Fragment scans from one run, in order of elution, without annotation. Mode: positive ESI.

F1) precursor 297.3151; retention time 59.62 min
mz        I(rel)
-------------------
285.9940  5.7
284.0310  28.1
281.9270  8.9
252.1701  9.0
238.0800  6.1
235.0261  6.0
227.9850  100.0
227.0661  79.2
226.1881  45.6
195.0440  7.6
175.1690  6.4
166.8940  8.9
157.8300  7.6
153.8501  12.3
112.1420  7.5
110.8990  9.5
99.9701   11.7
98.8590   35.0
96.9390   7.5
95.0620   9.6
91.9600   18.6
90.9540   20.6
87.9150   10.2
86.8641   10.2
85.9400   10.5
84.9600   8.2
83.0500   8.1
80.9540   8.7
75.0090   15.4
73.9840   11.2
73.0190   25.2
71.0491   7.1
68.9470   15.3
56.9740   41.2
55.8950   8.9
54.9320   12.7

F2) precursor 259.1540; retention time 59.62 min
mz        I(rel)
-------------------
241.0700  37.2
231.0760  31.1
215.0040  60.1
213.1550  46.3
203.1460  29.6
189.0721  30.2
175.1600  48.5
173.1081  25.2
166.8411  32.1
161.0551  28.3
158.8350  85.4
146.8861  31.7
142.9901  18.7
140.9641  23.5
135.1371  25.9
133.0130  38.0
129.1100  35.3
123.0930  20.5
120.9460  22.3
111.1210  65.2
109.1021  23.9
107.1160  31.2
104.9450  59.4
101.0881  100.0
98.9140   33.4
98.0881   18.1
94.9520   18.2
93.0880   21.8
85.9320   28.3
83.0721   20.0
72.9091   29.2
70.8910   22.1
69.0620   34.7
56.9210   43.1
54.9721   44.0
44.9250   20.1

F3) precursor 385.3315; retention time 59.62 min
mz        I(rel)
-------------------
313.0930  5.4
299.0620  23.2
295.1211  12.6
294.7670  1.0
283.0401  1.2
281.0610  4.5
239.0690  50.0
238.2400  2.8
228.9400  1.4
226.9700  13.8
225.0121  100.0
221.0491  36.8
167.0390  16.8
159.9920  1.1
149.0871  19.5
128.9470  1.0
111.0940  1.1
98.9441   6.4
91.0390   15.8
73.0031   12.5

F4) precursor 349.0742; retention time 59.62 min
mz        I(rel)
-------------------
331.1721  6.1
313.2631  9.7
307.9791  3.2
296.1850  3.6
293.0910  6.2
291.0650  3.1
288.7450  3.9
274.9570  6.9
270.8990  5.7
246.7971  7.3
228.9780  36.1
226.8741  5.2
218.9451  8.7
215.2140  4.9
204.8211  5.0
203.0630  3.7
199.2131  7.1
193.0810  3.0
189.0251  3.9
171.1471  4.5
159.0030  3.0
150.9720  4.9
148.9050  27.0
147.0060  100.0
136.9870  4.7
133.0830  3.5
121.0050  5.9
118.8960  2.7
116.9930  2.7
108.9770  8.8
106.9691  2.9
101.0350  3.6
85.0840   11.9
83.0620   6.4
68.9290   7.6
57.0420   6.2

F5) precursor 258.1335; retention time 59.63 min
mz        I(rel)
-------------------
240.1691  38.0
229.1810  29.7
223.2380  19.9
204.2041  20.7
202.2071  16.5
198.1050  22.2
187.1531  21.5
181.0791  20.8
176.9821  17.7
163.1980  20.6
158.9080  21.1
157.8300  15.6
153.1211  24.7
147.0430  14.9
139.1020  16.2
136.9161  39.4
135.9510  23.7
131.1620  16.9
124.9420  37.8
123.1070  69.4
121.1021  20.4
113.0500  18.6
104.9990  24.3
99.0991   15.6
97.1070   26.7
90.9941   24.5
89.0460   15.6
88.0400   15.3
80.9340   37.1
70.9870   47.4
69.9280   21.9
69.0651   32.6
66.9210   16.5
57.9510   70.2
56.9230   100.0
54.9800   41.4

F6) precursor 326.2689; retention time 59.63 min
mz        I(rel)
-------------------
309.0361  5.1
259.1810  1.3
257.2020  2.8
251.0981  9.4
244.9061  3.1
232.9270  21.9
229.0970  7.0
228.1220  5.7
216.2080  1.4
215.0201  5.2
203.0770  1.9
189.0401  2.3
182.9441  2.3
174.9030  15.7
172.9940  1.8
171.1160  2.3
165.1711  1.8
153.0570  15.8
151.8630  4.4
149.1261  1.4
145.0821  2.2
137.0200  5.6
133.0560  1.8
123.0040  2.3
121.0501  2.8
109.0580  2.8
98.9830   100.0
95.0440   6.4
85.0700   3.8
82.9570   1.3
76.9880   1.9
70.9460   2.5
66.9830   4.9
59.9320   1.8
58.9590   1.3
56.9550   7.3

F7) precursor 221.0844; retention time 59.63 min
mz        I(rel)
-------------------
209.9350  13.5
208.9160  4.9
206.0860  9.0
200.9480  4.9
196.0290  12.8
181.9840  7.0
167.8460  14.9
164.0280  6.0
160.0780  5.2
156.9471  23.1
155.8910  12.4
153.9150  5.1
150.8811  6.8
149.9471  100.0
148.9070  50.0
147.8620  8.1
142.1811  8.9
139.9260  8.2
139.0881  5.3
137.9781  6.1
129.9811  7.2
122.0931  6.0
117.0560  5.8
99.9481   17.4
97.0590   6.9
94.1151   7.8
93.0550   13.8
91.1031   9.0
87.0170   6.6
83.1010   11.0
74.9630   20.2
73.9521   28.5
72.9511   18.4
59.0390   6.4
56.9010   6.2
54.9051   7.8

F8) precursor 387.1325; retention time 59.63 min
mz        I(rel)
-------------------
369.3560  4.0
328.1021  3.0
315.1480  12.7
301.1990  21.8
300.7820  15.6
300.0010  5.5
299.0080  13.8
297.9660  5.1
297.0870  17.6
296.1260  3.4
281.0920  5.8
243.1460  3.7
241.0600  52.4
240.1750  4.1
239.8560  4.8
239.0700  26.7
228.9671  10.3
228.2120  6.3
227.0120  100.0
226.0370  30.2
225.0110  51.1
223.0771  37.8
221.9791  13.4
221.1450  26.2
169.0870  9.8
166.9621  23.6
150.9600  6.3
150.1240  3.8
149.0930  23.7
97.0471   3.5
93.0020   4.6
92.1130   6.4
91.0731   20.7
74.9541   3.4
73.8860   3.8
73.0010   19.4

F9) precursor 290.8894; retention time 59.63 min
mz        I(rel)
-------------------
273.2071  24.0
272.7940  18.0
263.1821  10.4
255.1960  18.9
250.2040  13.9
249.2251  17.8
240.0950  10.4
235.1741  14.5
227.2370  11.3
219.9050  26.1
218.9990  20.9
216.9721  32.7
213.0870  24.2
210.0380  10.3
205.1230  14.2
203.1000  15.5
201.0160  21.0
197.0740  15.9
189.8810  11.1
185.8560  11.9
179.0101  32.9
174.9620  11.6
165.0250  13.8
161.1960  20.2
149.1470  13.9
136.8950  18.2
121.0800  100.0
109.0820  33.6
105.0660  12.6
100.0140  12.7
95.1120   17.0
93.0880   14.1
84.9510   14.7
79.0491   21.3
71.0220   22.7
69.0271   12.8

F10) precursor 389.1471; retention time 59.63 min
mz        I(rel)
-------------------
361.2460  20.6
356.2780  22.4
355.9230  36.7
354.1590  17.6
343.1291  24.5
328.7280  27.0
315.0030  21.5
299.2211  39.5
287.9590  16.0
287.0560  49.4
286.1230  35.8
269.9731  15.1
268.9980  25.6
243.1741  22.2
242.1270  14.6
240.9731  33.0
228.8161  19.7
226.9770  100.0
224.9900  91.9
223.0970  21.7
218.7540  16.5
207.0971  20.7
182.1400  36.6
151.1530  14.7
149.9490  21.0
148.8600  21.6
146.9440  48.1
130.0901  41.7
128.9971  92.1
112.0480  15.9
111.0411  54.4
107.1460  14.8
102.0221  16.6
100.8910  21.2
95.0950   14.6
90.9770   30.4

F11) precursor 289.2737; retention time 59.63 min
mz        I(rel)
-------------------
271.2530  41.2
261.3280  13.5
243.2250  11.4
231.1700  14.6
229.2481  12.8
228.8100  34.6
217.0861  11.5
215.0631  13.5
205.0920  12.2
203.2400  13.0
187.0181  14.1
176.8390  11.1
175.1171  12.9
173.0150  15.2
165.0500  13.2
162.9940  11.1
160.9530  26.1
154.9741  11.0
149.0421  30.2
146.9721  26.8
143.1861  12.4
137.1171  11.2
125.0011  12.0
123.0630  15.8
121.0591  13.0
110.9891  13.5
106.9341  27.1
99.0450   100.0
97.0020   18.1
95.0200   47.7
73.0431   23.6
70.9220   11.9
68.9470   20.4
64.9860   20.9
56.9650   16.1
45.0110   26.2

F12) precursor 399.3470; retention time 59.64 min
mz        I(rel)
-------------------
365.0180  7.3
347.4141  12.1
340.1810  7.2
312.1270  10.0
300.2360  13.0
270.1511  6.9
265.3060  6.6
258.9391  10.4
256.2231  8.5
233.2851  7.5
200.0490  24.9
199.0240  45.5
184.1300  11.9
164.8300  9.0
148.0260  15.2
142.9651  8.1
142.0221  6.8
136.8971  9.8
129.8851  18.2
129.0881  73.1
125.9820  7.3
124.9391  9.2
112.0100  28.9
110.9600  39.7
102.0270  13.0
101.1291  20.9
99.0711   11.6
88.1230   35.6
84.9651   21.2
84.0390   32.2
83.0431   26.2
72.0000   9.8
71.0410   56.4
57.9671   28.9
56.9681   100.0
55.0001   14.6

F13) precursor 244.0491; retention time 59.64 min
mz        I(rel)
-------------------
226.0950  9.9
215.9411  18.8
213.8590  2.8
190.0340  3.5
188.0770  4.6
181.0301  5.4
177.9390  2.6
169.8920  3.8
169.1111  3.4
161.8960  3.9
159.9080  22.5
157.8721  5.4
149.0380  4.7
147.1351  3.0
142.0240  4.0
141.1870  3.4
140.8541  2.6
134.1400  3.0
131.9241  5.0
129.9920  4.7
123.0141  5.5
121.1601  5.4
117.0000  3.7
111.9840  13.4
109.0631  3.9
102.8921  5.6
91.0471   2.7
86.0171   3.0
84.9810   10.6
83.0741   100.0
73.0051   23.9
71.0551   4.6
69.0051   3.2
57.9470   3.8
56.9870   5.3
54.9100   82.4

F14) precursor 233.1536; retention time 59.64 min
mz        I(rel)
-------------------
219.0040  11.9
218.0930  22.8
214.9700  100.0
204.9181  40.5
200.1201  18.5
197.0960  24.6
191.0691  29.0
189.0040  19.0
186.9060  50.5
177.1271  25.6
175.0110  20.4
172.9411  35.9
162.8910  45.5
160.8671  20.5
159.1460  41.6
157.0421  13.2
150.9491  19.0
147.1701  39.6
145.1110  68.4
131.0050  16.1
125.9620  14.0
121.0670  43.5
118.9491  15.0
111.0580  29.3
109.0681  60.7
104.9820  43.1
101.1160  20.1
99.0271   18.0
93.0770   30.5
84.9770   25.6
81.0020   18.8
71.9680   13.0
68.9670   39.4
66.8940   23.6
59.0010   77.1
57.0040   86.5

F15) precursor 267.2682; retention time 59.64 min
mz        I(rel)
-------------------
249.2081  78.6
248.8480  80.0
243.9670  21.4
231.2620  23.8
230.9191  37.4
213.2260  24.1
209.0840  39.2
197.0131  31.5
185.0290  33.2
179.1600  34.2
175.1350  23.3
165.1200  16.8
158.8261  24.4
153.0501  34.1
150.9660  24.0
149.0820  29.2
147.1440  20.1
139.1740  19.2
124.8881  32.8
122.9540  26.3
121.1220  18.8
118.9770  17.8
111.1310  53.7
109.1110  67.1
107.0220  27.6
104.9650  34.0
98.9110   79.6
97.0200   36.4
95.0790   45.1
85.0300   100.0
83.0931   32.0
81.0060   24.5
70.9750   29.6
69.0140   25.6
57.0600   90.2
54.9350   32.7

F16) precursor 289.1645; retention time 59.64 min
mz        I(rel)
-------------------
271.1430  70.5
261.0040  11.1
253.1421  10.7
242.9671  19.1
235.2731  10.6
229.2041  27.0
228.8240  36.8
219.1461  10.5
215.1981  17.6
198.8500  14.8
193.0951  25.8
191.1430  13.1
175.0980  39.4
173.0860  12.6
162.9280  27.8
153.0650  16.5
149.0770  27.7
147.0770  13.1
136.9910  11.9
135.0550  25.4
125.1221  30.1
123.1431  55.8
121.1391  33.4
118.9090  15.1
110.9581  14.2
109.0930  44.4
107.0091  25.5
98.9720   100.0
97.0300   18.3
95.0831   23.7
93.0420   11.9
85.0711   25.7
83.0370   14.7
70.9920   55.7
69.0241   11.1
56.9890   27.9

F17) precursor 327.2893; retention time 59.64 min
mz        I(rel)
-------------------
309.0960  3.9
291.0860  1.6
281.9820  1.7
253.0541  2.1
251.2190  5.1
250.8140  3.9
244.9841  2.1
239.1351  2.4
232.9960  29.7
229.1621  6.1
228.2451  6.9
225.0340  1.6
215.1020  8.8
213.0950  3.0
182.9900  4.3
174.9370  15.9
165.0351  2.7
159.1070  1.6
152.9720  11.2
151.9270  3.3
141.0330  1.8
137.0321  3.4
124.9760  2.4
123.0470  1.8
121.0830  2.4
104.9690  1.8
98.9930   100.0
96.9221   2.3
94.9850   8.5
88.9230   2.6
87.1210   1.9
85.0451   7.0
67.0410   2.4
60.0301   1.5
59.0000   2.0
57.0390   6.2

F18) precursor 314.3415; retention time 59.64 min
mz        I(rel)
-------------------
242.0811  1.5
227.8381  2.3
227.1360  1.4
226.1360  3.8
225.8160  2.0
225.1060  35.2
223.9090  1.2
223.2071  1.1
153.1490  1.6
150.0040  31.6
149.0231  41.7
118.9280  1.0
111.0670  2.2
99.0690   3.8
97.0701   1.6
92.0731   62.6
91.0960   100.0
81.1080   18.7
79.0760   1.4
68.9260   1.1
56.9600   5.0
54.8970   35.9

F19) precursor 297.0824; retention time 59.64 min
mz        I(rel)
-------------------
284.0720  27.7
261.9480  5.4
256.9771  8.3
238.8320  8.0
237.8491  5.3
235.8770  5.0
230.1740  12.1
229.8531  4.8
229.1310  10.8
228.8230  4.9
227.9840  100.0
227.0350  81.8
226.0840  37.1
222.2201  6.2
198.1661  5.5
169.0780  6.2
138.9790  6.6
133.0330  5.7
129.0931  4.9
124.8760  4.9
113.1300  8.9
111.1200  18.2
107.0400  6.2
99.0030   24.7
95.8820   5.3
92.0900   11.1
91.0821   28.6
87.9530   12.0
86.9650   5.8
84.0070   5.1
83.0060   5.4
78.9920   5.7
73.0490   36.0
70.0720   5.0
68.8860   12.9
54.9290   14.4

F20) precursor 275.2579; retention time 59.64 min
mz        I(rel)
-------------------
257.0010  54.8
247.1660  27.6
233.2460  17.7
229.1861  35.7
215.1850  43.1
213.1541  26.5
211.0300  18.3
205.0760  25.6
196.9990  59.5
189.0910  46.6
187.0500  17.3
185.0250  19.5
182.9660  19.0
177.2141  40.0
175.1680  38.2
173.0191  39.3
159.0281  45.4
157.0340  45.6
148.8251  18.5
146.9801  24.0
144.9481  25.3
137.1051  34.8
134.9770  63.4
133.0440  36.0
129.0251  20.4
122.9880  27.8
120.8920  48.3
109.0780  49.2
105.0670  26.4
99.0690   26.3
93.0370   26.3
85.0051   30.8
71.0171   89.4
68.9450   29.1
67.0500   27.8
56.9550   100.0

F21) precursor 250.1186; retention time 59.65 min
mz        I(rel)
-------------------
232.9591  11.5
232.0690  100.0
226.9351  42.8
223.7910  9.8
222.0310  22.7
204.1660  46.9
201.8720  10.3
194.0631  46.7
192.2251  14.8
165.9381  21.3
164.1211  9.6
162.0781  17.1
160.9730  27.8
148.1250  12.8
135.1270  9.5
122.1060  22.0
120.9020  26.2
120.1091  9.3
119.1361  20.1
105.9301  9.1
105.0111  23.8
101.0070  72.2
99.0650   31.1
96.0120   9.8
88.0601   18.9
86.9331   27.0
84.0180   9.1
81.9600   16.5
81.0380   44.3
79.1000   36.9
69.0520   10.9
59.9290   11.9
58.9560   38.1
56.9361   44.2
54.9000   12.5
42.9181   27.4

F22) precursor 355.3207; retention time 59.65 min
mz        I(rel)
-------------------
339.2251  2.2
337.2660  1.8
303.0700  2.0
285.0081  100.0
279.1471  1.0
268.9211  15.8
266.9710  1.2
199.0540  1.5
164.9240  2.0
143.0110  1.6
126.8630  1.6
109.0330  2.3
103.0671  1.5
94.9960   1.9
91.0730   52.3
84.9541   1.0
83.0310   2.3
81.0470   2.7
74.9811   1.5
73.0650   55.6
70.9960   1.8
67.0481   1.3

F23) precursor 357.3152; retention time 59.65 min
mz        I(rel)
-------------------
339.3710  11.5
325.2501  6.5
311.1850  6.4
304.8340  5.7
297.9860  4.5
287.0370  100.0
285.9181  16.5
284.9810  10.5
283.1090  19.1
271.0251  11.8
269.9170  7.9
255.2070  12.2
249.2030  6.2
239.0000  7.2
228.9061  9.3
227.0520  10.2
206.9890  4.4
197.2290  6.3
160.0201  6.7
157.8600  5.1
149.0201  5.5
139.1001  8.7
115.1321  8.5
109.0631  6.3
107.1380  5.0
99.0460   12.4
96.9621   17.2
95.0770   7.2
93.0301   28.1
91.0740   74.8
87.0400   4.9
80.9481   6.0
74.9750   11.7
72.9181   60.5
69.0660   8.6
57.0060   13.0

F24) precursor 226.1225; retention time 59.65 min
mz        I(rel)
-------------------
198.0960  8.8
197.1211  8.2
183.8600  4.3
183.0101  20.1
181.0070  3.0
180.1690  20.9
170.0670  4.5
165.8700  4.3
162.9371  3.7
154.0271  4.9
152.9991  5.1
148.0971  7.0
144.1010  5.3
134.1251  3.4
121.0570  3.2
120.0680  100.0
118.0170  4.6
111.0550  4.7
107.0380  75.6
106.0490  21.1
104.9921  19.4
102.8671  7.8
95.0840   12.4
93.0521   4.3
91.0890   12.5
84.8891   69.0
82.9631   8.7
82.1090   8.3
81.0931   18.9
80.0331   4.6
79.0691   27.5
68.9580   4.9
66.9450   3.2
59.0251   3.4
56.9590   9.2
54.9561   30.8

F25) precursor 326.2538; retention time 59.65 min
mz        I(rel)
-------------------
307.9561  6.2
298.1460  3.5
267.2100  3.2
263.1181  4.4
261.2370  4.9
253.0351  4.0
242.0840  7.5
239.1120  3.9
238.0900  2.7
226.0871  3.7
210.8210  3.8
210.1770  6.5
191.1151  3.7
189.2130  5.7
183.9771  3.1
183.0341  18.2
175.0671  5.7
165.0560  8.9
147.0250  3.9
122.1661  3.2
116.9930  19.8
115.0890  6.2
106.9441  3.9
99.0760   4.6
97.0450   5.6
95.0430   10.3
89.1000   25.2
86.9690   9.2
85.0870   22.5
84.0820   6.5
82.9911   8.4
72.9820   2.7
70.9520   26.9
69.0050   4.4
58.9981   100.0
57.0290   32.5

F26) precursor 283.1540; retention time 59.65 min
mz        I(rel)
-------------------
269.0390  2.3
254.9000  1.0
211.0881  2.3
142.0291  100.0
97.0920   1.2
88.1050   39.6
84.9970   1.2
83.0111   1.6
70.9910   1.3
69.0140   1.7
57.0740   3.8
54.9231   11.2

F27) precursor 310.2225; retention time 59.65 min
mz        I(rel)
-------------------
310.2241  13.2
292.2940  3.0
291.8280  4.6
265.0560  15.0
261.0100  2.5
248.1500  2.7
240.2451  4.9
235.9330  3.2
227.1720  3.0
225.9440  4.2
203.0870  5.5
191.1580  3.4
184.1440  3.3
180.9500  4.8
176.9061  3.6
176.1070  2.5
158.0710  6.2
155.1360  2.6
153.1290  2.6
149.9511  2.3
148.9561  3.7
148.1151  2.5
142.0190  2.8
138.9940  4.0
130.8460  2.5
124.9270  2.8
123.8361  3.1
121.0841  5.3
118.0511  6.2
107.1030  4.5
101.0570  100.0
97.0951   8.0
86.9851   4.2
83.0910   8.6
58.9530   53.2
57.0680   14.9

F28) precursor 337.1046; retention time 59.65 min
mz        I(rel)
-------------------
319.0750  24.5
309.0150  97.9
279.2710  18.1
277.0121  51.1
274.7770  20.7
264.3280  17.9
261.0301  36.5
245.1030  17.6
233.1211  28.1
226.8370  23.4
222.7911  20.9
203.0501  27.1
199.1150  27.4
197.0130  63.5
193.0040  29.6
173.1340  49.0
168.9661  23.6
149.1580  24.8
138.9571  17.9
137.0880  28.7
122.9680  15.5
121.1351  27.4
119.9540  51.0
110.0090  25.6
109.1150  45.3
100.8510  20.2
100.1000  19.1
99.0640   17.5
97.1291   27.1
87.0610   100.0
83.0100   21.5
81.0280   15.7
70.9420   35.7
69.0281   27.9
58.9900   81.8
57.0150   44.9

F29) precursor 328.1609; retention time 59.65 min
mz        I(rel)
-------------------
311.1391  1.9
310.2551  1.4
252.0100  1.7
250.7880  1.7
246.0541  1.8
241.0621  1.2
239.0280  100.0
238.0350  2.5
234.0911  4.1
229.8730  2.5
229.0060  2.1
226.8801  3.3
225.0950  25.9
223.1271  1.2
221.9901  1.3
221.0891  83.5
216.1290  1.1
205.0730  1.3
198.8790  1.2
195.0420  1.2
174.8771  2.0
167.1191  1.8
163.9351  1.3
154.0240  3.5
152.8681  1.3
149.0051  1.5
147.0910  1.4
111.0741  2.3
98.9810   14.0
95.0960   1.7
91.0050   5.1
73.0360   7.4
71.0241   2.0
68.9640   3.3
67.9830   1.1
56.9981   4.1

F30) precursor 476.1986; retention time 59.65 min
mz        I(rel)
-------------------
372.1220  73.6
371.1360  36.3
370.1561  21.7
357.9670  21.1
356.2060  15.6
302.1420  46.5
300.9870  39.6
299.9341  49.7
299.1071  20.2
298.1981  50.0
297.0870  75.5
296.1151  47.5
295.0451  19.5
292.2300  15.7
283.1541  17.9
242.0690  50.3
241.0740  52.4
240.0530  100.0
239.0431  53.0
230.0110  14.3
229.0101  17.6
227.9360  45.3
226.9960  70.4
226.0200  42.9
225.0640  35.7
224.0261  20.3
223.0091  51.7
222.0840  34.8
220.9941  44.8
169.0520  17.3
168.0421  27.9
167.0180  33.3
150.0010  29.5
149.0680  46.6
90.8791   14.8
72.9440   23.8

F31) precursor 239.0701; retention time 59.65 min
mz        I(rel)
-------------------
225.2670  4.8
221.1350  100.0
211.0531  5.3
196.9891  3.2
194.9500  2.7
182.8890  3.0
179.2240  4.9
169.0281  3.0
166.9890  4.2
165.0470  6.2
163.1130  9.5
155.0990  3.0
151.1341  2.5
149.0560  4.9
137.1000  6.2
135.0321  2.5
133.0400  9.5
125.0270  3.1
123.0910  13.9
113.1090  2.6
111.1131  6.0
109.0530  10.3
105.0300  28.5
97.0690   3.9
95.0310   14.0
91.0210   48.4
85.0161   6.7
81.0090   3.1
73.0360   38.2
71.0160   5.6
69.0390   4.4
67.0611   5.9
64.9420   2.6
58.9360   8.8
57.0171   13.5
54.9021   3.5

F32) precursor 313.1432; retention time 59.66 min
mz        I(rel)
-------------------
297.0280  9.7
279.2541  5.2
269.1651  8.3
241.1070  5.1
228.8591  7.9
227.1650  27.2
226.7600  17.7
226.1160  49.8
225.1330  30.1
206.9701  6.8
203.1000  76.1
185.0660  35.5
159.0321  10.9
157.1500  5.9
154.0050  5.5
153.1110  7.0
151.0220  25.3
150.1890  21.6
149.8181  10.5
149.0090  70.1
139.0640  100.0
121.0980  57.1
111.0930  13.7
101.1121  10.1
97.0080   25.4
93.1061   16.7
92.0141   65.7
91.0261   99.0
83.0710   7.9
81.0910   39.4
74.9830   4.9
72.9191   9.3
71.0031   28.9
69.0040   20.2
56.9131   40.4
54.9190   62.8

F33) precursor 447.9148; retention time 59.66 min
mz        I(rel)
-------------------
430.0010  6.8
412.8630  10.5
406.1060  11.3
402.0080  6.4
363.2010  7.2
362.4171  9.4
361.9460  44.9
360.9410  37.3
360.0930  17.6
359.0710  9.9
357.0601  11.7
337.3200  8.8
335.9450  6.6
327.8070  18.5
326.9181  9.8
320.9800  14.2
318.9140  14.5
316.7951  11.6
305.0930  6.4
225.9360  8.0
211.2601  11.7
210.8430  34.8
208.9310  42.7
168.0511  8.1
167.1590  9.0
166.8581  17.0
150.9021  6.4
149.0201  15.3
127.1411  7.4
98.9821   100.0
93.0611   14.0
92.0560   6.6
90.9931   43.6
87.9970   8.9
74.8971   12.6
73.0261   36.6

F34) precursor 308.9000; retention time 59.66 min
mz        I(rel)
-------------------
292.1000  2.2
290.8250  2.2
284.8050  1.5
281.0080  1.9
274.9940  1.5
263.1770  3.2
258.2771  2.0
249.0860  2.4
247.1350  3.6
238.8640  2.6
221.0750  3.6
218.8720  3.1
217.1840  2.1
216.7630  2.3
203.1830  2.2
183.1400  2.2
174.8710  5.2
171.2000  1.7
169.0151  1.5
166.8960  2.3
147.0060  4.7
144.9130  3.8
134.0770  1.8
133.1340  2.2
123.0510  5.2
120.9790  3.4
118.9681  1.5
113.0400  3.4
110.9710  4.1
102.0681  3.4
97.0080   1.5
95.0460   4.0
90.9651   1.6
85.0060   2.5
58.9281   100.0
56.9810   15.6

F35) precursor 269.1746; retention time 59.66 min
mz        I(rel)
-------------------
252.2870  1.1
251.2121  1.3
213.0960  2.4
209.0191  2.5
197.0520  1.5
185.0570  1.1
181.0390  1.3
169.0880  1.1
163.1430  1.6
149.0270  1.5
142.0950  1.6
125.0070  1.9
123.0590  3.1
121.0290  1.4
110.9720  2.7
107.0611  2.2
98.9751   100.0
97.0970   5.1
94.9980   2.8
93.1311   2.0
84.9911   1.7
83.0910   4.0
80.9620   3.0
71.0460   3.9
69.0390   6.7
66.9571   1.2
57.0061   13.1

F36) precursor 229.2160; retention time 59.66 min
mz        I(rel)
-------------------
211.1590  3.3
201.0910  2.0
182.9810  2.2
159.0310  2.6
157.0251  2.3
155.0050  2.9
150.9901  11.6
147.0380  2.0
145.1030  3.8
142.9860  1.5
135.0191  1.4
123.1170  3.1
121.0051  2.1
115.0681  6.1
114.0951  11.4
111.1420  2.7
109.1120  5.3
108.1301  40.9
107.1071  1.4
105.0840  5.5
101.0420  2.3
100.0380  100.0
97.0381   4.9
95.1070   6.3
88.0820   8.1
84.9980   1.8
83.0460   5.3
81.1011   2.6
79.9960   2.0
73.0430   1.6
71.0850   1.6
69.9560   1.9
69.0010   17.2
66.9870   3.1
56.9980   4.8
54.9600   9.8

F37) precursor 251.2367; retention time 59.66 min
mz        I(rel)
-------------------
233.1411  10.6
228.0170  1.5
222.9590  1.9
214.9730  2.1
205.0220  5.1
195.1791  1.6
193.0880  2.2
177.2300  2.4
174.9860  3.2
173.2220  2.0
171.0721  1.8
169.0641  1.9
163.0011  3.2
152.9980  12.8
152.0890  1.8
148.9671  33.8
136.9850  1.4
135.0530  3.1
133.0541  1.7
123.0871  3.8
121.0510  3.9
120.0400  9.5
117.1590  1.4
111.0150  2.1
109.0361  3.2
107.0251  3.0
104.9470  2.2
98.9960   21.5
94.9590   12.0
92.9941   1.3
81.0170   2.7
77.0720   1.3
69.0160   2.3
58.9520   100.0
56.9460   10.0
54.9300   1.6

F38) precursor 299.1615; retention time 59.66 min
mz        I(rel)
-------------------
285.0941  12.7
283.0081  52.5
281.0180  100.0
266.9100  5.2
264.8090  5.4
253.0970  5.5
229.0950  18.3
227.9860  13.1
227.0650  12.8
225.1321  6.0
199.0771  6.8
171.0421  7.9
159.0550  5.9
145.1131  8.6
143.1711  8.5
142.0920  8.0
137.1090  6.9
134.9991  5.5
131.0001  12.3
117.0580  8.2
111.0021  15.0
98.8770   10.6
97.0590   5.0
95.0281   14.1
93.1061   7.8
87.9560   6.0
85.0361   5.4
83.0940   17.9
75.0390   8.4
72.9530   14.2
70.9961   12.6
69.0310   9.7
66.9690   10.6
56.9520   45.0
54.9600   19.0
42.9181   5.0

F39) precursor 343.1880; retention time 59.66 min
mz        I(rel)
-------------------
327.0180  16.5
325.0560  12.7
301.0500  5.5
283.2421  6.0
245.1760  9.8
240.1631  6.6
235.8360  6.0
230.9390  5.2
227.1980  13.2
220.0830  43.8
213.1210  4.9
202.9691  4.8
201.9521  19.9
175.0821  4.8
165.0741  7.7
163.0600  100.0
149.0731  13.8
125.1061  5.9
123.1261  8.6
115.0800  7.9
104.9321  64.6
101.0080  6.1
100.0661  5.3
99.0610   17.0
97.1151   9.0
92.0080   16.0
91.0391   63.5
85.9291   6.6
84.9870   6.1
75.0330   13.2
73.9181   9.2
73.0500   67.1
72.0321   4.8
70.9700   8.1
69.0420   6.1
56.9190   11.7

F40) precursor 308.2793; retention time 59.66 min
mz        I(rel)
-------------------
291.3130  4.5
290.8610  1.3
281.2310  1.5
257.2700  1.0
249.0850  3.1
233.1530  2.4
226.9800  1.4
220.9230  3.1
203.0850  1.4
175.0361  1.0
151.0180  2.4
135.0650  1.5
133.1550  1.4
124.9631  1.6
122.9740  5.5
121.0190  2.1
117.0580  3.4
115.0811  1.4
113.0620  1.0
111.0610  2.8
108.9831  2.7
102.0670  1.0
101.1231  1.3
96.9660   3.4
94.9640   4.3
85.0461   2.7
70.9300   2.1
68.9960   2.3
58.9740   100.0
57.0111   13.1

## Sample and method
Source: Homo sapiens
MS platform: Orbitrap Eclipse
Preparation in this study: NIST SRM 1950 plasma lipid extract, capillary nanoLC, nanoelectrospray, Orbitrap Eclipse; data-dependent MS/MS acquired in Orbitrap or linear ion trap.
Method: MS/MS in quadrupole linear ion trap
Material: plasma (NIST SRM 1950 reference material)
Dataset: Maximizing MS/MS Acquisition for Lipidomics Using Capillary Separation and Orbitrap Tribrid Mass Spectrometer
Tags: lipidomics, nanoLC, tribrid instrument
